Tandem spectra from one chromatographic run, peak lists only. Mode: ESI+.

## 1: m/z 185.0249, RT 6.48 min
strong (>30%): 179.0474 161.0386
medium (5-30%): 182.1285 178.9937 174.9695 173.0079 170.0456 165.0726 163.9540 162.9739 161.9688 161.2031 160.9932 159.9675 152.0337 142.9641 137.9689 133.9633 133.0416 127.0519 107.0835 84.9587

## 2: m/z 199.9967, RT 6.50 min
strong (>30%): 199.9979 176.9735
medium (5-30%): 198.0696 196.0771 194.9892 193.9655 187.0397 185.0410 181.0620 178.7806 177.9555 176.0442 176.0137 175.9719 158.9698 158.0012 157.0184 156.0317 155.0004 103.9514 88.9118 81.0687

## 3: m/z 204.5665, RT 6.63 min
strong (>30%): 201.0746 187.0620 178.0581
medium (5-30%): 199.0696 192.0381 190.0676 185.0631 169.0532 115.0549
weak (<5%): 192.0689 182.0471 179.0600 178.0329 171.0446 162.0426 160.0478 155.0860 151.0417 148.0443 144.0206 134.9772 97.0967

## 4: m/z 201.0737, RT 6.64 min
strong (>30%): 201.0760 187.0638 178.0566 176.9791
medium (5-30%): 196.0033 194.9845 192.2313 190.0682 189.0539 183.1425 183.0658 178.9596 174.9847 173.0968 165.0831 158.9598 155.9751 155.0845 152.8352 134.9463 124.9613 115.0536

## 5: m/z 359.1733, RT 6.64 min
strong (>30%): 359.1732 156.0369
medium (5-30%): 311.0684 278.1466 158.9963
weak (<5%): 356.2185 354.1295 337.2040 309.0407 305.2022 288.9009 261.0258 237.0576 228.0463 221.0293 219.0250 165.0415 161.0277 155.0294 130.9988 121.1022 85.0679

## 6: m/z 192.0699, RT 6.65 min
strong (>30%): 190.0669 187.0624 178.0575
medium (5-30%): 185.0522 182.0471 180.0554 177.8593 173.0439 172.0550 167.9781 159.0484 158.0818 150.9352 108.9000

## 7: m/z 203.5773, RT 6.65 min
strong (>30%): 201.0743 187.0622 178.0573
medium (5-30%): 202.0759 200.1369 199.9766 199.0647 198.1044 197.1794 192.2374 192.0402 190.0675 181.0592 178.0270 177.9478 173.0684 156.9787 149.0346 148.0445 144.0639 112.0428 88.9504

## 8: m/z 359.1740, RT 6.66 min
strong (>30%): 359.1727
medium (5-30%): 311.0664 156.0380 131.0008
weak (<5%): 343.9942 338.9089 337.2086 309.2804 293.0565 292.9695 279.0374 278.1465 237.0648 237.0456 229.0899 208.2051 206.1250 200.0493 197.0446 170.0399 165.0395 128.9834

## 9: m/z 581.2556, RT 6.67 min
strong (>30%): 581.2589
medium (5-30%): 395.1658 337.1068
weak (<5%): 579.2698 558.0471 538.9315 522.5659 435.1927 402.8582 396.1682 378.4615 355.1346 339.7216 338.1055 327.4066 324.3029 310.1024 229.0746 217.0896 214.8999 197.0115 151.0757

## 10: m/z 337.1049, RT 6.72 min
strong (>30%): 337.1056 335.1263
weak (<5%): 335.2194 335.1848 331.2201 323.0992 315.1498 313.1458 312.9326 310.0714 309.1795 306.1195 305.1501 302.9191 267.9140 257.0807 254.9163 252.1113 237.1143 203.0221 190.0479 185.0469

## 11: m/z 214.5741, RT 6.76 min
strong (>30%): 212.0717 203.0671 193.0590
medium (5-30%): 206.0689 200.0415 199.0798 194.0544 193.0316 187.1002 185.0376 184.0961 184.0210 182.1064 179.0484 176.0433 173.0374 169.9546 160.7954 157.1042 143.9838 129.0663 95.0526

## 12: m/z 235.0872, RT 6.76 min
strong (>30%): 226.0835 212.0683 203.0670
medium (5-30%): 235.0910 233.0675 226.0545 221.0790 215.0793 211.0699 208.0389 203.2446 203.0101 195.0816 194.0692 191.0504 184.0428 182.0436 175.0275 171.0618 160.0404 153.0698 99.9859

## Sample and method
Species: Citrus sinensis
Instrument: maXis 4G
Preparation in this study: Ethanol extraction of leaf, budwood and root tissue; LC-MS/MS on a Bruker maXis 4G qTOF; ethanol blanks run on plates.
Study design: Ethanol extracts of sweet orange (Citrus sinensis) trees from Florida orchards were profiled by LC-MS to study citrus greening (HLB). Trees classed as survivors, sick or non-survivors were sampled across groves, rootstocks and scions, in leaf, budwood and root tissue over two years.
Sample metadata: genotype: rootstock Swingle; material: Budwood; extract: ethanol; disease rating: 1; strain: Hamlin scion; setting: orchard grove
Dataset: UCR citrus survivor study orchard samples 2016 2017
